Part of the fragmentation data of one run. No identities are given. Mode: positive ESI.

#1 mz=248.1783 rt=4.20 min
87.9909 / 11
98.0625 / 11
106.0343 / 12
114.0878 / 12
121.0659 / 13
121.1009 / 11
126.1077 / 14
130.9836 / 11
131.0587 / 11
147.0575 / 16
152.0490 / 14
152.1472 / 11
154.0185 / 11
154.1198 / 15
155.0923 / 13
163.1451 / 12
164.9677 / 13
168.1396 / 13
173.1125 / 11
175.1484 / 11
176.1316 / 11
188.1493 / 13
194.1932 / 12
195.1747 / 14
206.0572 / 14
206.1887 / 12
208.2054 / 11
209.0534 / 12
221.2040 / 13
222.1730 / 15
223.9147 / 11
225.1896 / 100
230.1820 / 12
237.9901 / 13
238.1973 / 13
239.1861 / 71

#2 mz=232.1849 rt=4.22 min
138.1269 / 5
180.1747 / 5
182.1523 / 7
194.1911 / 6
195.1799 / 9
196.1662 / 5
208.2065 / 16
209.1954 / 100
210.1882 / 11
211.1897 / 5
222.2169 / 6
223.1936 / 43

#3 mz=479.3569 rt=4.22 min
96.9955 / 20
129.0549 / 24
135.1133 / 21
150.0558 / 24
152.0566 / 20
172.0565 / 21
183.1252 / 21
195.1000 / 21
203.0603 / 25
225.0481 / 20
230.0344 / 37
243.0797 / 22
257.1815 / 26
283.1201 / 23
291.0883 / 23
307.0983 / 22
310.8940 / 26
312.1023 / 21
314.0461 / 21
319.0101 / 23
353.0850 / 22
364.9212 / 22
393.1702 / 22
415.1210 / 22
425.3405 / 20
431.3716 / 23
432.3674 / 21
434.1072 / 25
440.6793 / 25
443.3627 / 44
444.3679 / 38
453.2170 / 20
461.0762 / 21
461.3776 / 100
462.3756 / 63
476.3430 / 23

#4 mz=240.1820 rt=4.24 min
95.0842 / 7
102.9243 / 7
113.0827 / 7
119.1251 / 8
120.0326 / 8
125.1288 / 11
126.0857 / 7
131.0066 / 7
132.1069 / 8
137.0753 / 9
145.1167 / 8
149.0187 / 8
152.1426 / 7
159.0233 / 7
159.1162 / 9
159.1338 / 7
160.0842 / 9
163.1505 / 8
166.1400 / 15
180.1592 / 10
180.1802 / 12
187.1682 / 9
192.1453 / 10
194.1895 / 92
195.1942 / 23
208.1886 / 100
208.9790 / 8
209.1909 / 7
211.2552 / 8
213.1831 / 7
217.1924 / 10
222.1864 / 48
223.1903 / 9
230.2036 / 13
231.1938 / 8
232.1978 / 7

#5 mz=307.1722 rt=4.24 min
98.0943 / 16
105.0735 / 17
109.0662 / 16
109.1021 / 100
110.0683 / 23
113.0933 / 17
117.0683 / 17
121.0640 / 21
137.0683 / 24
139.0747 / 12
151.0816 / 14
159.0710 / 15
168.0316 / 20
168.0961 / 15
171.1155 / 13
173.0710 / 16
174.1015 / 14
180.9343 / 15
184.0070 / 14
186.0807 / 14
189.1200 / 18
191.1057 / 20
203.0264 / 18
211.0007 / 18
222.1794 / 15
233.0872 / 17
237.1213 / 18
246.1980 / 13
254.8730 / 13
263.9051 / 15
264.1961 / 12
280.8612 / 15
281.1014 / 18
284.9853 / 15
285.0861 / 12
305.1622 / 19

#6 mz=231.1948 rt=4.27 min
96.0818 / 27
101.9534 / 33
117.9637 / 32
123.9983 / 32
127.0328 / 28
135.1204 / 28
145.0639 / 29
146.0700 / 45
150.1291 / 29
153.0326 / 27
153.0621 / 31
158.9280 / 30
160.0917 / 45
172.0451 / 32
194.1959 / 27
195.1252 / 30
208.1829 / 33
208.2014 / 27
209.1949 / 31
210.1834 / 44
213.1748 / 28
216.9305 / 32
222.1845 / 57
222.2008 / 64
222.2251 / 31
223.1929 / 33
224.1985 / 100
225.2041 / 50
226.0376 / 36

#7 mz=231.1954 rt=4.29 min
103.9626 / 48
105.0021 / 54
105.0663 / 48
109.0683 / 49
109.0953 / 58
117.9593 / 48
125.1265 / 67
133.9546 / 54
136.9331 / 49
154.1390 / 61
156.0930 / 54
159.0107 / 65
160.0639 / 59
162.9878 / 56
168.1373 / 55
172.0356 / 67
172.1218 / 59
177.1184 / 52
180.1053 / 64
188.1168 / 75
197.0144 / 57
201.9700 / 51
208.0622 / 65
208.1949 / 97
209.1800 / 61
209.1917 / 54
222.2039 / 66
222.2213 / 100
223.2129 / 54
224.2033 / 76
226.1751 / 63

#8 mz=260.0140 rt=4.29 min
123.0383 / 17
145.0974 / 16
151.0717 / 17
160.0992 / 18
173.0417 / 16
180.1480 / 16
212.0367 / 19
213.0556 / 61
214.0542 / 33
220.0678 / 21
223.9865 / 21
224.0083 / 20
224.9936 / 27
225.9923 / 24
225.9970 / 31
229.9831 / 18
236.9947 / 18
237.9982 / 31
238.9994 / 64
239.9996 / 38
244.8819 / 16
245.0052 / 67
246.0052 / 100
247.0028 / 33
252.0136 / 40
253.0153 / 92
254.0138 / 56

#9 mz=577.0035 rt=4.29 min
96.9622 / 18
99.0426 / 13
140.0715 / 14
158.0309 / 15
163.0666 / 14
182.0495 / 16
186.0500 / 17
218.0206 / 16
229.0304 / 16
233.0445 / 14
249.9949 / 100
250.9996 / 21
268.1349 / 14
278.1460 / 15
291.1020 / 14
291.1434 / 15
295.1840 / 15
296.1628 / 16
303.0286 / 17
334.0995 / 15
349.0243 / 14
349.1396 / 14
354.2153 / 14
355.1148 / 16
376.9603 / 15
379.0499 / 97
380.0564 / 23
387.1714 / 17
412.0447 / 15
428.0374 / 16
442.9885 / 16
461.3972 / 14
466.3260 / 14
481.1093 / 14
488.2158 / 16
574.3906 / 16

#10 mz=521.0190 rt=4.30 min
123.0802 / 9
127.0775 / 9
134.0928 / 10
139.0441 / 11
168.0702 / 9
172.1114 / 9
184.0852 / 10
187.1109 / 9
203.1085 / 11
208.0650 / 11
221.1156 / 9
247.1012 / 11
263.0489 / 10
266.0356 / 20
275.1437 / 11
288.0573 / 9
300.9322 / 9
302.0552 / 11
307.0251 / 11
323.9630 / 11
325.1482 / 14
333.0418 / 9
364.9022 / 10
366.1274 / 9
369.1075 / 10
400.2657 / 11
406.1721 / 13
424.4340 / 14
459.2278 / 12
460.1878 / 9
470.2538 / 11
505.2655 / 10
506.0219 / 13
508.0429 / 17
518.2676 / 11
519.0482 / 100

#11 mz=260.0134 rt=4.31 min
132.9016 / 15
134.8381 / 14
144.8960 / 15
152.0810 / 16
159.0966 / 16
159.1159 / 15
167.0267 / 18
173.0862 / 15
174.1064 / 16
185.0638 / 18
186.0262 / 15
188.9392 / 16
190.9442 / 16
198.0316 / 17
207.0642 / 20
209.2579 / 15
213.0557 / 56
214.0553 / 19
219.0310 / 16
229.0844 / 15
230.9588 / 19
239.0047 / 30
239.9971 / 15
241.0258 / 17
245.0034 / 26
246.0068 / 100
246.9995 / 47
252.0123 / 70
253.0143 / 74
254.0121 / 30
255.0201 / 26

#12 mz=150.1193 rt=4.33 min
91.0512 / 6
104.0477 / 5
104.0619 / 5
105.0561 / 5
107.0732 / 6
108.0788 / 5
115.0550 / 5
116.0562 / 5
116.9347 / 4
117.0768 / 5
118.0695 / 8
119.0739 / 4
120.0804 / 20
121.0829 / 6
122.1039 / 4
129.0698 / 5
132.0824 / 6
134.0950 / 64
135.1042 / 100
136.1088 / 13

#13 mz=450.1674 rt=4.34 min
102.0377 / 26
107.0491 / 15
119.0876 / 18
120.0804 / 16
157.1034 / 15
176.0419 / 18
176.9885 / 18
179.0463 / 23
182.0574 / 15
186.1347 / 15
187.1103 / 18
194.0986 / 17
205.0444 / 14
207.0499 / 15
211.0350 / 19
235.0263 / 14
250.0409 / 18
257.1270 / 18
267.0272 / 18
274.1837 / 14
291.1254 / 14
295.1085 / 16
300.9767 / 17
324.1490 / 21
331.2063 / 17
333.0379 / 15
336.9280 / 14
347.1489 / 21
365.2213 / 20
373.9790 / 23
374.1931 / 100
375.1957 / 17
379.1888 / 14
402.1588 / 14
447.2941 / 14
448.2979 / 15

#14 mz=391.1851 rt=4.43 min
99.0485 / 17
103.0352 / 14
109.0994 / 15
115.0593 / 15
118.0652 / 18
121.0660 / 47
143.0723 / 62
159.0793 / 16
162.0894 / 24
163.1032 / 18
165.0905 / 14
170.9982 / 15
172.0564 / 14
182.1031 / 15
187.1163 / 15
210.0533 / 14
221.9898 / 56
222.8916 / 14
222.9998 / 22
223.9860 / 100
225.0689 / 15
225.1943 / 16
239.0741 / 14
240.0783 / 20
248.1072 / 16
249.1072 / 18
250.1480 / 14
255.2319 / 14
262.1199 / 15
262.2230 / 16
295.0984 / 14
313.1402 / 15
328.0374 / 15
331.0290 / 15
371.1531 / 14
389.1435 / 15

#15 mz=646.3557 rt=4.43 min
149.1332 / 56
155.0727 / 69
158.0959 / 73
175.1242 / 56
184.0660 / 68
185.0368 / 59
187.1544 / 74
231.1434 / 63
260.9902 / 57
306.1851 / 59
306.9691 / 68
337.1035 / 80
361.1405 / 63
370.0829 / 60
370.1212 / 57
384.2554 / 100
385.9660 / 58
389.2887 / 66
397.1935 / 57
409.1937 / 64
419.0552 / 55
465.9949 / 63
472.2624 / 66
484.3009 / 58
512.3986 / 65
525.2953 / 67
526.3517 / 88
545.3197 / 61
546.3481 / 59
555.1938 / 59
572.3935 / 60
588.2574 / 57
588.3884 / 66
615.3912 / 55
628.3292 / 57
643.3943 / 67

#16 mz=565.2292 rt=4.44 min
98.0725 / 100
122.0281 / 81
123.9339 / 78
127.0309 / 79
133.0990 / 87
159.1185 / 73
186.9938 / 94
197.1316 / 73
202.9695 / 64
217.0827 / 72
230.0464 / 95
243.1408 / 76
255.0729 / 63
261.0860 / 68
274.9818 / 65
292.1519 / 72
301.1288 / 67
302.1312 / 74
323.1216 / 71
329.1921 / 76
331.0760 / 65
343.1227 / 64
351.1765 / 87
351.2080 / 73
376.8635 / 69
382.9691 / 85
404.2610 / 67
413.2294 / 71
416.1392 / 72
424.0648 / 63
437.7803 / 64
460.9863 / 65
471.1559 / 67
487.0860 / 78
505.0863 / 72
563.2457 / 88

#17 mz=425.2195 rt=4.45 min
105.0695 / 5
109.0975 / 5
110.0641 / 7
125.1199 / 5
154.0337 / 6
159.0811 / 6
177.0708 / 5
186.0569 / 5
190.0693 / 9
190.1258 / 5
191.0801 / 9
193.1149 / 5
197.1403 / 6
203.0813 / 12
215.0702 / 6
216.0783 / 6
227.0803 / 7
228.0172 / 6
229.1001 / 8
231.1094 / 8
241.0985 / 16
243.2032 / 6
283.1438 / 100
284.1460 / 33
285.1379 / 10
311.1701 / 29
315.0912 / 5
321.1574 / 5
341.1859 / 33
342.1830 / 21
343.1895 / 5
361.2090 / 5
378.1903 / 7
404.2054 / 5
411.1370 / 6
423.2455 / 8

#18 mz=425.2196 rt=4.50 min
95.0609 / 9
101.0671 / 10
104.1107 / 9
109.0641 / 10
124.0070 / 9
135.0879 / 9
161.1458 / 10
173.1049 / 9
188.0786 / 9
203.0821 / 16
211.0612 / 9
219.0105 / 11
228.0074 / 9
231.1102 / 16
233.1660 / 9
242.9392 / 11
243.1036 / 11
256.0020 / 9
257.0858 / 9
268.1147 / 10
277.1478 / 9
279.0461 / 9
281.1278 / 9
283.1450 / 100
284.1498 / 24
284.2464 / 12
285.1383 / 9
287.1797 / 9
288.9531 / 9
330.2221 / 13
331.2101 / 11
341.1846 / 56
341.2563 / 9
363.2313 / 9
382.1985 / 10
423.2460 / 9

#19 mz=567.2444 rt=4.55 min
96.0569 / 100
116.0735 / 87
163.1097 / 69
168.1037 / 76
184.0717 / 91
188.9831 / 71
191.0020 / 82
195.0777 / 81
210.0851 / 82
226.1062 / 69
262.1426 / 100
269.1782 / 94
282.9059 / 72
285.0724 / 76
285.1161 / 73
300.1041 / 71
304.9363 / 72
310.9045 / 68
311.1011 / 68
315.0485 / 71
322.2101 / 77
341.1057 / 65
364.0739 / 69
384.1503 / 68
386.2361 / 71
390.0314 / 69
405.2260 / 90
420.1112 / 71
429.1786 / 73
429.3064 / 67
438.6512 / 77
450.2941 / 65
475.1301 / 67
501.2785 / 74
511.2957 / 71
541.2471 / 69

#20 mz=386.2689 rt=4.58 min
99.0439 / 100
100.0472 / 18
101.9513 / 17
101.9714 / 18
107.0492 / 17
123.0780 / 16
126.1236 / 19
131.0840 / 19
144.0847 / 17
148.0949 / 19
169.0288 / 18
179.0007 / 18
184.2311 / 17
190.0571 / 19
196.0602 / 19
209.9756 / 17
214.0847 / 21
214.9971 / 17
222.0387 / 19
223.9895 / 18
229.0937 / 17
233.0689 / 17
241.0013 / 17
257.0635 / 21
259.0424 / 18
269.0871 / 17
271.0393 / 18
277.0452 / 21
281.0645 / 19
284.9280 / 20
287.0919 / 18
296.1936 / 20
320.1345 / 19
326.2524 / 17
332.1744 / 18
369.2490 / 17

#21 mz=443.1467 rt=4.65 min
136.0566 / 28
139.0723 / 32
173.0788 / 30
175.1482 / 26
206.0863 / 29
208.1369 / 28
215.0848 / 26
226.1333 / 26
236.1202 / 25
237.1029 / 28
241.1436 / 27
253.0974 / 45
266.0334 / 26
267.1140 / 68
277.1049 / 26
293.0817 / 27
303.0878 / 72
304.0927 / 28
307.1105 / 50
307.1480 / 100
309.1212 / 25
329.1167 / 26
331.0945 / 26
333.1219 / 28
343.1137 / 37
349.1480 / 42
356.1680 / 27
367.2785 / 25
384.2084 / 27
385.1344 / 37
387.1342 / 27
391.1723 / 27
396.2585 / 27
417.1960 / 39
422.1863 / 26
441.3734 / 28

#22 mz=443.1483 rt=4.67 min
151.1280 / 28
153.0697 / 21
159.1160 / 52
161.0368 / 30
165.0551 / 52
187.1437 / 24
189.1638 / 21
195.0778 / 26
228.0911 / 41
229.1836 / 21
244.1319 / 27
249.9625 / 23
258.0408 / 22
267.1092 / 37
281.1306 / 23
283.1063 / 26
291.0873 / 28
303.0923 / 37
303.1389 / 23
305.0894 / 35
307.1458 / 100
308.1493 / 32
309.1613 / 52
317.1007 / 24
321.1561 / 26
331.1523 / 31
343.1216 / 38
345.1312 / 36
349.1559 / 79
350.1594 / 28
385.1310 / 25
387.1317 / 31
407.1926 / 24
407.2840 / 24
417.1860 / 23
426.7702 / 22

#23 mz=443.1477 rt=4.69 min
123.1174 / 40
136.0654 / 48
147.1117 / 43
150.0285 / 46
163.0889 / 44
183.0061 / 47
191.0668 / 45
207.0408 / 42
227.0755 / 45
240.0841 / 39
244.1187 / 40
249.0909 / 42
252.0933 / 54
255.0807 / 47
267.1114 / 39
270.0957 / 42
271.2056 / 40
283.1026 / 43
290.0934 / 42
291.1180 / 39
293.1300 / 52
299.1593 / 41
303.0882 / 74
305.0858 / 53
307.1421 / 100
309.1556 / 65
329.1091 / 62
335.1396 / 46
343.1845 / 41
348.1352 / 49
349.1490 / 58
379.2078 / 44
385.1297 / 47
396.1422 / 40
415.1619 / 67
423.7073 / 47

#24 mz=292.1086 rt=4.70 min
110.0115 / 29
116.9711 / 25
122.0289 / 25
125.0616 / 26
127.0323 / 24
131.0012 / 36
131.0859 / 26
145.0993 / 26
149.1328 / 31
159.0754 / 26
165.0722 / 30
191.0868 / 28
200.9722 / 26
213.1306 / 25
217.1056 / 47
220.1128 / 35
223.9888 / 24
224.0465 / 27
231.1398 / 28
232.1090 / 24
234.2211 / 24
234.7544 / 24
235.1282 / 58
244.1304 / 100
253.1339 / 78
262.1353 / 26
280.1466 / 25
282.1423 / 24

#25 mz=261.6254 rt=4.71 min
91.0577 / 74
107.0836 / 65
121.1004 / 71
125.1191 / 80
129.0270 / 65
136.1137 / 75
138.9869 / 71
139.0456 / 85
147.1099 / 66
170.9738 / 87
172.9704 / 72
179.0578 / 92
181.0991 / 76
184.1057 / 79
186.1039 / 87
187.0091 / 97
201.1578 / 64
203.0988 / 78
204.1325 / 89
210.0925 / 100
212.1601 / 79
213.1090 / 79
215.1155 / 66
219.0740 / 67
223.0271 / 69
225.1602 / 83
226.1857 / 66

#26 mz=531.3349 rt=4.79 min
95.0822 / 30
106.0774 / 34
109.0973 / 31
120.0805 / 35
127.0415 / 35
147.0770 / 35
149.0967 / 59
157.0666 / 39
168.1346 / 34
172.0329 / 34
213.0027 / 32
233.0231 / 36
238.2010 / 35
248.2160 / 37
251.0207 / 31
262.1457 / 32
277.1929 / 30
321.1320 / 31
321.7243 / 29
338.0725 / 32
341.1251 / 38
345.2342 / 42
346.2497 / 49
347.2574 / 100
356.2218 / 30
361.2578 / 32
382.1634 / 31
417.2117 / 31
446.3582 / 32
446.8334 / 34
447.3055 / 58
481.1745 / 36
506.1469 / 31
512.3610 / 50
514.3595 / 37
529.3478 / 59

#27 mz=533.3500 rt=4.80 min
107.0843 / 8
131.0887 / 7
153.0424 / 10
155.0778 / 8
159.1187 / 12
184.0777 / 19
185.1027 / 8
201.1648 / 7
211.1510 / 8
213.0930 / 8
230.2066 / 8
249.1484 / 7
293.1737 / 7
296.9409 / 9
297.1844 / 7
298.1527 / 8
312.2678 / 7
345.2410 / 16
346.2379 / 8
347.2536 / 20
347.9806 / 7
360.2112 / 8
363.2521 / 11
383.0397 / 8
401.0826 / 7
401.2978 / 7
406.0561 / 8
409.2224 / 7
431.1949 / 7
446.6657 / 8
447.3093 / 7
489.2774 / 7
495.3791 / 7
514.3111 / 9
530.3434 / 9
531.3654 / 100

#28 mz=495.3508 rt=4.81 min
94.0778 / 14
107.0854 / 14
143.0860 / 17
143.1051 / 13
155.0877 / 13
158.0818 / 27
171.0895 / 15
183.1226 / 17
187.1434 / 15
199.1404 / 14
201.1394 / 15
221.0181 / 14
257.1785 / 15
267.1122 / 17
274.9590 / 14
280.1545 / 13
282.1267 / 14
285.2195 / 27
286.0816 / 15
319.0353 / 14
329.0950 / 16
353.0591 / 16
357.1769 / 25
366.0476 / 16
372.2996 / 15
374.2182 / 14
401.2859 / 38
408.2286 / 17
409.6895 / 20
418.2933 / 49
419.2938 / 19
437.1148 / 15
444.2840 / 13
477.3681 / 100
478.3156 / 13
478.3752 / 17

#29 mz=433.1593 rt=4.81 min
97.0640 / 100
123.0782 / 78
124.0753 / 70
128.0621 / 59
131.0841 / 64
142.0744 / 57
143.0884 / 77
150.1022 / 62
157.0943 / 58
158.9986 / 55
163.1099 / 71
176.9993 / 55
182.1275 / 71
183.1280 / 61
201.0914 / 60
213.0088 / 57
230.0738 / 61
239.9984 / 57
240.0601 / 65
262.1331 / 63
264.1185 / 58
283.2041 / 58
290.2030 / 76
291.0987 / 55
298.0496 / 60
299.1329 / 63
321.0932 / 68
321.1289 / 66
333.9615 / 57
335.1483 / 59
375.1505 / 63
390.1889 / 61
401.1583 / 73
417.1431 / 60
423.2256 / 83
431.2700 / 57

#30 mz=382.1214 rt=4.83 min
93.0728 / 13
99.0482 / 12
107.0512 / 13
109.1036 / 11
111.0811 / 20
112.0194 / 21
120.0729 / 12
121.0665 / 19
123.0780 / 12
125.0975 / 13
128.0508 / 12
137.0965 / 13
139.0792 / 14
150.1295 / 12
151.0716 / 15
153.0565 / 14
153.0742 / 15
157.0438 / 100
170.9670 / 12
174.0540 / 11
175.1138 / 22
177.0892 / 11
178.0784 / 11
180.1055 / 23
181.0856 / 42
182.0901 / 13
197.1037 / 11
198.1123 / 26
207.0500 / 11
221.1451 / 11
233.0931 / 13
261.0084 / 14
270.1324 / 14
271.1342 / 12
284.0216 / 14
321.0893 / 11

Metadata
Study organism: Scleractinia
Acquired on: maXis
Preparation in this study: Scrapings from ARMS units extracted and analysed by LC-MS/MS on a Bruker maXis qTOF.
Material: ARMS unit scrapings
Setting: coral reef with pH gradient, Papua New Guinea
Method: maXis qTOF LC-MS
Dataset: Papua New Guinea pH gradient ARMS
Accession: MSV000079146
